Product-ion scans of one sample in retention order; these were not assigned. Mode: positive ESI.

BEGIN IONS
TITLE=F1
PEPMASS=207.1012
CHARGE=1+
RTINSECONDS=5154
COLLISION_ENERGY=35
133.060 2
146.957 3
150.991 8
175.028 14
176.038 100
177.110 16
179.090 9
189.009 5
191.995 15
END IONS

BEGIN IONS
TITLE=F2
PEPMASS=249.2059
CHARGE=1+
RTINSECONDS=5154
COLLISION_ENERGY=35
100.980 6
105.007 16
105.990 4
114.902 29
116.930 11
121.975 43
123.135 15
133.042 3
173.005 100
175.046 7
188.977 3
207.012 3
221.024 3
231.172 12
END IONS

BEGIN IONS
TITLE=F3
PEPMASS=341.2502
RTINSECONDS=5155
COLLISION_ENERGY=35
109.089 2
121.003 4
134.939 5
149.091 2
173.131 2
231.160 2
243.164 3
245.136 3
247.300 6
295.119 2
299.286 4
305.290 3
313.313 3
323.235 100
END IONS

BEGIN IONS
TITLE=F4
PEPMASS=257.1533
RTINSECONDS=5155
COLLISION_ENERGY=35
104.999 37
131.035 69
141.006 63
145.088 59
155.112 38
159.015 58
161.024 32
169.057 100
172.002 98
173.085 52
182.878 36
187.029 48
229.158 33
239.140 52
END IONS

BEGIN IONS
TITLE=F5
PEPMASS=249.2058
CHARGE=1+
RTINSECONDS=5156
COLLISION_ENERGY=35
100.864 6
105.019 24
106.027 4
114.978 39
116.922 13
122.050 45
123.027 14
132.984 4
173.002 100
174.890 10
191.083 3
193.097 4
207.153 3
231.079 16
END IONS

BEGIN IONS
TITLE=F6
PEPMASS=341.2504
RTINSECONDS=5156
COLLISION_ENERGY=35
121.055 4
135.086 6
148.929 2
175.135 3
231.215 3
243.136 3
247.282 6
299.324 2
305.211 4
313.186 3
323.223 100
END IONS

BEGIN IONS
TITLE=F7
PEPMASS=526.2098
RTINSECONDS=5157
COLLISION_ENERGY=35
267.160 44
283.218 38
394.117 41
410.397 35
418.163 39
426.164 35
431.931 33
459.194 31
466.337 42
467.493 39
495.324 35
508.327 69
509.439 100
516.619 31
END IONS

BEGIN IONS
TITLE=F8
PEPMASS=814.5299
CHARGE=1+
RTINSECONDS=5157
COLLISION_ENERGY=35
253.245 19
353.204 39
367.189 35
419.151 23
545.536 22
547.829 33
583.118 26
601.334 27
633.188 29
653.464 100
675.308 36
682.358 36
685.738 43
797.230 31
END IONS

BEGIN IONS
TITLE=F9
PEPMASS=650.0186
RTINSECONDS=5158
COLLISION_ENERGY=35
265.312 23
271.066 26
305.195 27
366.961 24
379.333 30
436.400 27
467.218 30
589.066 51
591.055 33
595.360 29
601.587 23
613.496 52
631.296 100
632.314 39
END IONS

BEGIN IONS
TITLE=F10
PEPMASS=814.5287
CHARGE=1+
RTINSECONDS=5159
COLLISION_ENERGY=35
279.029 32
295.341 34
452.979 38
477.570 55
505.390 50
551.483 33
605.638 32
635.836 82
639.338 52
727.441 85
767.421 31
797.837 100
798.710 33
799.470 33
END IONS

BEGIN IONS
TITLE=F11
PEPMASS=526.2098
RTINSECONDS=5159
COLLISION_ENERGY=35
171.094 14
209.168 26
278.266 24
310.247 28
351.316 19
359.359 19
387.302 24
396.794 15
451.523 64
459.094 14
480.397 40
485.130 17
496.331 18
508.321 100
END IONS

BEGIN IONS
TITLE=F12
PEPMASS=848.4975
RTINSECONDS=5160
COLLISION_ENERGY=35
410.181 16
489.522 100
597.667 20
633.439 59
667.887 18
679.296 16
685.669 25
686.451 26
718.963 18
793.479 18
812.022 26
813.125 23
816.041 61
830.362 46
END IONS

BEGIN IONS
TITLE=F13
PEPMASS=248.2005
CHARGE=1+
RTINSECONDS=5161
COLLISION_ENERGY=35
104.961 44
121.962 100
END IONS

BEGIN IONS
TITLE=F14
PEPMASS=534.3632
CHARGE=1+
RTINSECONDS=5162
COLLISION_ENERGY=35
171.025 15
184.147 15
212.051 16
253.176 24
270.203 21
279.178 14
337.370 24
402.288 17
441.468 14
474.153 24
499.332 25
502.396 14
516.147 100
516.812 27
END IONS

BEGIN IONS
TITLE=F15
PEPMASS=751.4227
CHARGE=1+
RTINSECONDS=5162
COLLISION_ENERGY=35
283.135 6
491.276 100
492.477 5
501.258 42
589.335 3
719.422 3
733.509 4
END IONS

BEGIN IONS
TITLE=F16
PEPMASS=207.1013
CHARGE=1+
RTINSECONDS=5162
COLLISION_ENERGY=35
148.106 2
152.076 4
175.009 3
175.999 27
177.064 100
178.066 15
180.081 9
192.149 3
193.110 17
END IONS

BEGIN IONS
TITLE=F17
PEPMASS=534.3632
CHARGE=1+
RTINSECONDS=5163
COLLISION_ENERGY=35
214.103 19
281.172 10
311.188 14
326.281 10
345.186 12
355.039 26
473.179 32
485.161 13
489.207 35
490.438 8
499.313 24
507.581 8
516.423 100
517.247 15
END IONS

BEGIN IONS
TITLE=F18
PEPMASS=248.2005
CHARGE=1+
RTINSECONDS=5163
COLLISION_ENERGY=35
104.962 47
121.964 100
END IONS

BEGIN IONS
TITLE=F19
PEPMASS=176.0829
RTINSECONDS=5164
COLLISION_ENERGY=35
160.979 100
END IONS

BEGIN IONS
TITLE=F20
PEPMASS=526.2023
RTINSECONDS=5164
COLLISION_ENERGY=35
167.050 29
198.018 56
213.145 35
296.738 63
302.268 29
311.213 36
317.806 30
331.336 37
364.399 33
427.234 38
466.560 33
488.003 54
490.394 100
491.016 56
END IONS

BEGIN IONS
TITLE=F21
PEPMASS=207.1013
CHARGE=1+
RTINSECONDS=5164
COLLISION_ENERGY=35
148.079 3
152.033 4
176.096 30
177.030 100
178.120 14
180.040 9
192.067 3
192.985 17
END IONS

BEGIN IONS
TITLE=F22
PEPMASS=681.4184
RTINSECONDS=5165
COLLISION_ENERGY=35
286.238 13
301.141 100
325.191 3
345.107 3
368.039 3
449.228 4
463.222 7
475.241 3
505.346 4
549.150 63
550.583 3
594.911 11
607.380 4
663.118 12
END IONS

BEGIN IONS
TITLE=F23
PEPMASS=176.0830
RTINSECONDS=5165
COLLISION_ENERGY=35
145.023 2
160.923 100
END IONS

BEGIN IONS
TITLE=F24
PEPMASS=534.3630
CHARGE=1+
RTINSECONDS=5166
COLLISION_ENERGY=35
181.233 14
255.300 17
309.008 12
333.233 14
347.161 13
361.174 18
377.240 12
387.266 22
405.358 13
447.246 23
475.508 37
477.290 18
517.365 100
518.405 14
END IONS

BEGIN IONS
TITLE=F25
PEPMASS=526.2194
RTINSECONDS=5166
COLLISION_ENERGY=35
254.154 24
325.247 24
336.256 19
358.286 13
398.427 15
408.475 18
426.472 43
466.115 13
468.425 22
490.708 13
494.847 21
495.452 16
508.379 100
509.327 14
END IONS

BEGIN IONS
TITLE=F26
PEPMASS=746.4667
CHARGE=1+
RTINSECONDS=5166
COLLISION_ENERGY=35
382.920 45
441.133 38
502.229 44
519.030 54
535.193 58
536.643 81
551.290 39
558.250 41
574.301 42
652.231 39
685.338 39
687.216 42
716.141 51
730.462 100
END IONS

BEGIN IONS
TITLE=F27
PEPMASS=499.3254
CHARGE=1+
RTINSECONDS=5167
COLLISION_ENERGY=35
245.285 12
263.234 14
297.251 8
305.312 8
317.359 7
337.393 100
353.306 14
371.285 18
389.333 10
407.329 14
425.428 8
445.399 31
463.344 31
481.162 62
END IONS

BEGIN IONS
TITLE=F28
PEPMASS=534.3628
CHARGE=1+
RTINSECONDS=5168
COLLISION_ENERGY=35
277.206 25
279.323 22
287.182 26
360.835 22
401.331 21
419.271 20
463.057 21
472.360 19
475.166 59
477.725 21
491.333 42
493.463 17
500.176 48
517.393 100
END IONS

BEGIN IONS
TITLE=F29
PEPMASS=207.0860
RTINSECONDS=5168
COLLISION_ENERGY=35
147.084 3
151.082 5
175.063 15
176.030 100
177.014 15
179.046 8
192.002 16
END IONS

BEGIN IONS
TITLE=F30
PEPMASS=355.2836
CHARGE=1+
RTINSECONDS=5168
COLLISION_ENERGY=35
135.097 5
149.117 20
165.160 4
189.154 6
191.096 5
245.260 15
257.162 12
263.222 38
267.088 8
281.348 6
313.707 21
314.319 17
332.231 9
337.336 100
END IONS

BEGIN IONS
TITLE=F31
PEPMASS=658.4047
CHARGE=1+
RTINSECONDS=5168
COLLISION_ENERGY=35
237.121 3
337.345 18
431.235 6
517.401 100
615.244 13
639.946 9
640.555 52
END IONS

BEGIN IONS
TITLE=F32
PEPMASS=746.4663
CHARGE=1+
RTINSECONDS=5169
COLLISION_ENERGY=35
307.143 8
352.197 6
415.469 7
499.401 28
517.270 100
531.383 13
535.465 9
549.409 10
584.255 9
595.412 8
625.466 21
688.602 8
699.847 7
710.178 10
END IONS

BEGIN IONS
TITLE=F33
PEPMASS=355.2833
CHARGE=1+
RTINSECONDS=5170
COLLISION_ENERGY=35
149.117 16
165.020 4
191.186 4
245.287 22
257.140 6
263.273 44
265.118 5
267.121 6
281.080 6
313.322 9
314.165 18
319.357 5
332.102 7
337.247 100
END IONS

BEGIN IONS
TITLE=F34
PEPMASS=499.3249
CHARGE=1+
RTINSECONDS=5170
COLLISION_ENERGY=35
183.014 7
201.070 6
245.179 14
263.241 21
337.386 100
343.354 7
353.336 15
371.342 21
389.370 12
407.379 12
443.312 9
445.381 46
463.327 28
481.356 55
END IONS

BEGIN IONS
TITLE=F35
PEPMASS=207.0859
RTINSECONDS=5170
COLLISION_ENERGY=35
147.082 3
151.097 4
175.142 18
176.042 100
177.098 14
179.089 9
191.993 16
END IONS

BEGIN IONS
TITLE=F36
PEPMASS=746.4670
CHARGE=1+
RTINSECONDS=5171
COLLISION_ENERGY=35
499.434 18
517.388 100
523.296 7
531.428 7
535.322 7
559.189 10
595.359 7
599.233 7
643.522 6
658.937 7
660.976 11
704.782 9
728.073 16
729.197 9
END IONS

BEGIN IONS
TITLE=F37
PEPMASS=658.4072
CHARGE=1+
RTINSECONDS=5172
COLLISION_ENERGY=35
306.300 6
337.370 18
431.355 6
517.428 100
615.107 12
640.459 52
END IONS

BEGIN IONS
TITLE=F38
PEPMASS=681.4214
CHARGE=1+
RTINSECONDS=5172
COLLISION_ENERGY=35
257.957 3
285.921 7
295.196 3
301.081 100
462.989 9
469.377 3
505.298 8
519.232 3
549.167 46
595.221 4
620.749 3
621.515 4
635.255 3
663.397 18
END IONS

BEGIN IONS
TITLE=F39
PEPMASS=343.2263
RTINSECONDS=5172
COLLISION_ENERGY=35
145.148 10
150.971 6
160.949 4
163.109 9
165.137 5
209.108 7
221.177 34
245.039 7
247.245 4
263.174 20
269.150 7
287.163 12
307.223 9
325.263 100
END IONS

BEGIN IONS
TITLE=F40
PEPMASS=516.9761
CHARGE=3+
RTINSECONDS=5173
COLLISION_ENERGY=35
227.235 3
253.100 5
273.244 5
331.317 3
339.491 2
375.282 3
407.399 8
421.551 2
425.417 14
443.274 15
447.476 3
461.440 3
481.395 7
499.387 100
END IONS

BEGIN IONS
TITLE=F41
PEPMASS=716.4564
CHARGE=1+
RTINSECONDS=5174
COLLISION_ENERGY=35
373.139 24
491.432 24
519.558 54
583.336 26
645.299 27
662.416 63
663.459 100
670.544 22
680.690 78
681.361 85
685.606 23
697.731 58
698.620 39
699.381 29
END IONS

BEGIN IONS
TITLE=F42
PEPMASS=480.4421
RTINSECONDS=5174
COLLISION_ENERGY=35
339.293 68
419.204 9
420.298 3
462.261 100
463.312 2
END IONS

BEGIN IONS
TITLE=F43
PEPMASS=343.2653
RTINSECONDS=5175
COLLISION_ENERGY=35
109.053 4
134.870 4
145.131 6
162.986 8
165.145 5
203.199 3
209.150 7
221.120 28
243.175 4
263.216 11
269.145 5
287.123 7
307.198 10
325.274 100
END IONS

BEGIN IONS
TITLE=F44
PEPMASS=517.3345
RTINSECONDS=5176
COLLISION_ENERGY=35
253.102 6
255.162 3
273.225 3
309.148 2
323.343 3
389.285 5
393.255 4
407.308 9
419.387 3
425.344 14
443.351 13
459.305 3
481.382 9
499.328 100
END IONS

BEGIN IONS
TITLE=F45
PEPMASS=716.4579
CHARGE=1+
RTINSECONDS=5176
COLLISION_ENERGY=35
249.056 15
395.376 13
574.535 24
600.715 24
621.352 20
628.370 22
630.992 12
657.764 25
658.553 45
663.134 51
681.239 100
683.588 18
698.205 26
699.182 24
END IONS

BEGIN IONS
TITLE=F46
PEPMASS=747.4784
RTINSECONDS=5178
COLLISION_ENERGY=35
337.297 13
427.152 17
453.350 78
500.459 13
533.480 11
535.372 100
536.308 14
573.462 31
635.104 17
647.888 21
659.229 14
703.449 12
728.994 17
729.668 14
END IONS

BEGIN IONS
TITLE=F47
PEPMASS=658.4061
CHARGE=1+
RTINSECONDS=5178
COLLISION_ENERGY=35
306.261 4
307.310 7
337.335 7
365.300 3
432.384 5
511.165 2
517.559 31
518.380 100
559.489 2
585.493 3
615.224 6
616.359 14
640.668 11
641.504 64
END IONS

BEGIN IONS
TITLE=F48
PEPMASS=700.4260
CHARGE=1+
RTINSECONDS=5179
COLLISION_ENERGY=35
289.319 22
295.184 13
307.098 16
415.367 16
467.283 17
485.453 84
503.258 100
505.541 15
609.486 13
647.365 28
664.588 14
665.388 23
682.302 54
683.058 14
END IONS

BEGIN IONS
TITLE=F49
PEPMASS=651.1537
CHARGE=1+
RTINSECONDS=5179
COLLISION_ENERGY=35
271.056 100
403.143 3
433.217 4
475.096 3
501.201 2
519.166 69
565.165 5
END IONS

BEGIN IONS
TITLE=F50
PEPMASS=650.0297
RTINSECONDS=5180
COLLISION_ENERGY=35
265.076 24
271.184 66
371.275 25
435.285 25
447.304 28
491.413 100
517.278 31
575.192 29
589.341 46
590.563 49
591.536 35
593.021 31
631.343 87
632.379 45
END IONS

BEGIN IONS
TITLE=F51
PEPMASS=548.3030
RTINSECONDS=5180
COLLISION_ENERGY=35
234.914 21
250.996 26
262.988 15
278.839 14
323.024 21
444.538 17
485.034 16
490.215 21
497.792 27
501.530 15
512.810 100
517.790 18
529.431 47
530.391 46
END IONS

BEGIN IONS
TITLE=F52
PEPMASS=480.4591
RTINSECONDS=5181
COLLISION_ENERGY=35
296.362 5
308.302 3
339.314 65
382.343 3
406.412 4
419.319 5
420.357 6
421.377 3
434.360 6
436.156 4
437.348 4
452.789 3
462.245 100
463.469 13
END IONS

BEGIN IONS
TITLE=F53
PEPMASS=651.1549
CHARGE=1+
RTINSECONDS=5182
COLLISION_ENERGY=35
271.009 100
403.114 3
433.120 4
475.158 3
519.154 57
565.155 4
END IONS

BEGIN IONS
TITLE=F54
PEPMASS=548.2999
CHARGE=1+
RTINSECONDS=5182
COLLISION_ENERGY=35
161.149 6
234.834 6
248.217 100
251.033 8
288.264 7
295.003 11
337.215 14
489.530 7
497.249 6
511.624 9
512.973 38
529.336 23
530.323 14
531.549 14
END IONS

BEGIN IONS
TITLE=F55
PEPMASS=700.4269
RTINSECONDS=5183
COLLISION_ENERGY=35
300.211 17
307.271 23
429.241 24
485.371 65
503.251 100
504.102 14
521.361 25
525.438 13
571.365 21
631.033 25
647.238 15
664.631 26
665.527 19
682.432 55
END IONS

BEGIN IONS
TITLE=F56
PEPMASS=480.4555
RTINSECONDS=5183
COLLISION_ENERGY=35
322.761 9
330.291 4
339.343 100
367.108 4
376.207 6
377.228 5
392.904 7
406.231 4
409.166 8
423.362 8
436.127 4
461.699 9
462.321 87
463.373 10
END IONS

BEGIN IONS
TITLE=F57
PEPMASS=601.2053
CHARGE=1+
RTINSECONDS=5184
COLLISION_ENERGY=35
233.184 36
270.825 41
297.348 17
301.079 52
408.253 18
416.362 18
433.140 30
471.324 21
509.370 17
541.125 20
555.222 100
566.513 21
582.529 35
583.419 71
END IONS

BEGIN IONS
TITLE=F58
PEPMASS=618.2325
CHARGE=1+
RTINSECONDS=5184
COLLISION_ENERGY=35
250.949 14
355.181 20
403.244 20
429.094 25
447.518 13
463.318 11
488.137 12
503.403 12
552.790 12
557.698 20
559.568 14
573.496 21
575.379 13
601.275 100
END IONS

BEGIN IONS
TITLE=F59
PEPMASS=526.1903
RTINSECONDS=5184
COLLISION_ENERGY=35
173.093 26
308.132 29
317.061 26
381.046 26
442.285 47
458.541 25
463.287 58
465.294 66
466.382 59
490.684 32
494.371 43
506.442 25
507.755 100
509.377 61
END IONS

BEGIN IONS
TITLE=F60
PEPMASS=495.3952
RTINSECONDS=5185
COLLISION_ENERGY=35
243.282 37
248.290 55
281.047 33
321.262 64
323.102 75
337.220 41
381.314 33
407.301 33
431.471 40
437.402 51
439.262 33
465.215 39
477.385 100
478.283 41
END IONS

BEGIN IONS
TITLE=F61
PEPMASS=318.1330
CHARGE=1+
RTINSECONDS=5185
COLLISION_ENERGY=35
200.996 7
217.074 11
227.260 9
233.214 10
245.106 8
261.180 28
262.143 9
263.130 16
271.285 11
272.841 14
273.870 10
283.254 9
300.184 12
301.122 100
END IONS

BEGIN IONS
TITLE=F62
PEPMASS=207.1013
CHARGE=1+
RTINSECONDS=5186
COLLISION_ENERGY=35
147.020 3
151.052 7
175.187 21
176.033 100
177.032 16
179.050 9
189.143 4
192.000 18
END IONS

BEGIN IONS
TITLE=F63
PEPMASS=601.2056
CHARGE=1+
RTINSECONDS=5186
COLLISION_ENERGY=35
208.993 15
233.072 52
253.048 21
301.014 17
309.260 21
313.273 20
323.107 17
522.911 17
555.276 56
557.433 16
564.450 15
568.971 19
582.737 100
583.681 35
END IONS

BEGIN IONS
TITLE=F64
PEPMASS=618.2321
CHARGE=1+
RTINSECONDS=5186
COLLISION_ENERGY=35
238.911 39
295.265 51
339.093 37
359.223 61
381.396 40
468.848 46
519.517 48
531.561 47
559.327 81
561.326 40
573.104 89
574.866 43
600.346 53
601.280 100
END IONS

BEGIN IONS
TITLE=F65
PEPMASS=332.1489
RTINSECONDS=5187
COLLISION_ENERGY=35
286.218 2
301.052 100
314.213 3
315.040 3
END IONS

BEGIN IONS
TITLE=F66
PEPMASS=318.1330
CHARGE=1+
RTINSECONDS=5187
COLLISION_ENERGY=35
134.881 11
149.097 19
156.837 10
207.157 17
217.905 23
242.024 14
261.242 24
263.218 26
273.105 22
274.163 10
283.247 24
290.105 12
301.115 100
301.915 12
END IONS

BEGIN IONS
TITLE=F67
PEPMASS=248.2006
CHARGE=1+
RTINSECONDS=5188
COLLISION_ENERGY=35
104.957 49
106.029 30
121.972 100
122.983 75
END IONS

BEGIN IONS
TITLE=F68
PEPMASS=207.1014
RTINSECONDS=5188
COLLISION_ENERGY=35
147.004 3
151.063 7
175.015 15
176.045 100
177.104 13
179.088 8
189.096 4
192.082 17
END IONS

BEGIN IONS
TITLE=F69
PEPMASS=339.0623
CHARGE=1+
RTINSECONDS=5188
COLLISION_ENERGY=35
123.077 7
149.080 7
203.122 7
223.129 8
233.068 8
255.148 7
279.087 10
281.245 12
295.184 10
297.190 8
303.218 30
311.139 9
320.313 86
321.299 100
END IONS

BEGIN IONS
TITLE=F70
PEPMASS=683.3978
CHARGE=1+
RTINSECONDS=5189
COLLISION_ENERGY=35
300.939 100
302.864 82
329.257 60
478.329 75
511.499 84
539.294 52
549.094 62
553.458 53
567.029 58
593.147 56
625.367 51
639.261 99
664.196 60
665.556 64
END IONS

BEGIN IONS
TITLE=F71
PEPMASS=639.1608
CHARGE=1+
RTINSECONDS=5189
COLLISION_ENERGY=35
248.979 24
260.931 24
369.121 21
389.242 54
407.227 33
423.255 33
465.247 37
483.200 23
509.314 33
555.321 30
579.243 44
620.231 43
621.181 100
621.785 40
END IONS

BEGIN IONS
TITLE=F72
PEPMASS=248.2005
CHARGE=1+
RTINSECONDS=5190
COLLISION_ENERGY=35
104.958 49
106.033 29
121.947 100
123.004 70
END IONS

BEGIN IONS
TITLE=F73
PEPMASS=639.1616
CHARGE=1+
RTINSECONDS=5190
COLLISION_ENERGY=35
267.242 24
369.003 18
379.323 33
383.378 16
387.210 19
411.261 18
509.475 16
527.534 20
539.470 27
551.533 16
579.339 100
593.311 28
620.760 56
621.548 77
END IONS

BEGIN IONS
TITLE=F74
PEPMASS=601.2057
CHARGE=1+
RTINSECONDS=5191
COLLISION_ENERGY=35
232.090 47
301.221 41
307.326 56
361.325 69
372.292 64
389.155 44
417.108 49
468.274 42
506.523 53
556.560 41
567.007 100
567.711 55
583.773 89
584.717 60
END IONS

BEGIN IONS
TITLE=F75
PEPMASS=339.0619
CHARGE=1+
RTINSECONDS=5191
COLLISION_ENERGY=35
132.999 5
135.009 5
169.164 5
170.923 5
223.178 5
239.000 4
260.828 5
279.235 11
295.088 6
297.229 6
303.290 26
311.228 18
320.248 56
321.225 100
END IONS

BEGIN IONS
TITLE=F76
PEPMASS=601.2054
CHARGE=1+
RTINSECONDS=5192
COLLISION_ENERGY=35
233.124 74
302.023 44
351.051 23
360.177 42
416.316 33
417.143 34
420.019 40
452.092 100
511.778 26
556.318 28
558.187 47
566.705 28
583.394 68
584.345 96
END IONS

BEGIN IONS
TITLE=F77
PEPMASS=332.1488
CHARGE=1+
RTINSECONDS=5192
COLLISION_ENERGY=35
300.966 100
314.327 4
END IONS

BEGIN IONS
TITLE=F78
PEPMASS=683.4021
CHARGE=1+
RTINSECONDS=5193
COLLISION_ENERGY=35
301.229 27
302.163 76
303.095 100
311.016 27
407.193 27
532.887 55
549.122 33
551.232 71
569.492 30
593.432 41
623.409 38
628.920 69
665.152 47
665.773 43
END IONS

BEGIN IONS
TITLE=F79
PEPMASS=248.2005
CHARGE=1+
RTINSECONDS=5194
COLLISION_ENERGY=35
104.907 50
121.906 100
END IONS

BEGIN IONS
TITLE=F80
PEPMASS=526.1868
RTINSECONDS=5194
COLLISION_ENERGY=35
240.214 31
278.893 41
295.051 46
365.166 40
410.981 36
417.902 44
465.422 79
466.378 26
477.358 63
489.332 75
506.910 91
507.839 100
508.732 28
517.037 24
END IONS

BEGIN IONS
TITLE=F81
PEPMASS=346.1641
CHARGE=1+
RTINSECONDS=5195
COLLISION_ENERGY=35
301.028 100
309.283 12
310.187 4
327.094 21
328.112 21
329.139 3
END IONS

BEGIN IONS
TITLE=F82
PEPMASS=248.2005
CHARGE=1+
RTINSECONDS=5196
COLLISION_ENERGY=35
104.934 46
122.013 100
END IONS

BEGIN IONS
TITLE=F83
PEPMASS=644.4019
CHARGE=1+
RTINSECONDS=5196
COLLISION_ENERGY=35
215.067 8
233.104 4
307.366 5
391.466 3
429.432 15
447.406 100
455.857 3
465.380 26
478.457 5
493.482 6
494.392 3
555.380 3
591.256 50
609.208 11
END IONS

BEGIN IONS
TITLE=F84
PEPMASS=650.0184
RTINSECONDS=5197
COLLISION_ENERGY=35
271.165 10
307.366 4
399.262 16
400.239 3
464.748 3
491.270 100
492.351 21
499.563 5
508.323 5
536.441 3
589.447 5
613.865 3
631.300 9
632.461 4
END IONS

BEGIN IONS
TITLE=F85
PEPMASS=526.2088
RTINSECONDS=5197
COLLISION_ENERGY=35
198.973 25
222.854 31
225.771 22
251.140 40
266.117 25
319.067 49
338.271 35
351.699 25
353.686 26
367.656 31
507.530 100
508.246 65
509.709 58
517.368 43
END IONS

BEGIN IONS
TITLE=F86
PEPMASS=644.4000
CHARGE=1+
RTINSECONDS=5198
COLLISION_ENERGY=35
215.134 12
233.237 4
307.242 8
355.209 3
420.176 3
429.402 12
447.364 100
465.240 15
493.763 3
570.225 3
591.433 40
608.754 15
609.444 5
626.820 4
END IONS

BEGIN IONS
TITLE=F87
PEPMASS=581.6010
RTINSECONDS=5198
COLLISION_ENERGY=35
249.155 31
267.178 28
373.235 34
391.302 24
407.290 50
421.437 24
451.289 54
477.483 52
493.599 45
517.367 51
521.327 100
537.719 26
545.262 48
563.345 79
END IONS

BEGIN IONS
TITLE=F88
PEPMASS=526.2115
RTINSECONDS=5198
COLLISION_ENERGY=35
210.131 53
295.245 92
301.234 38
311.343 60
327.984 71
352.341 100
398.037 43
406.416 36
477.537 35
481.320 41
490.427 58
508.319 54
509.052 93
509.686 38
END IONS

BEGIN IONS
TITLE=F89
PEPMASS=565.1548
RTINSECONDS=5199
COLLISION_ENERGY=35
271.130 100
403.186 5
433.110 50
505.441 2
546.402 4
547.468 4
END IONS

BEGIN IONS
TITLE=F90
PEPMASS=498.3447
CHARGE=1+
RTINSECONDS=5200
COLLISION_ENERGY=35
184.013 18
185.109 7
186.101 9
478.396 3
480.378 100
END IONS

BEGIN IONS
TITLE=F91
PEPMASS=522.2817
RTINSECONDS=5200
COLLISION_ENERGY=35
337.349 100
504.251 17
END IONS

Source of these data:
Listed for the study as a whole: Petroselinum crispum, blank sample
Mass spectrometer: LTQ-FT (Thermo Fisher Scientific)
Sample: organism: Petroselinum crispum; cultivar: Paramount; treatment: greenhouse grown; tissue: shoot
Study: LC-MS analysis of parsley
Repository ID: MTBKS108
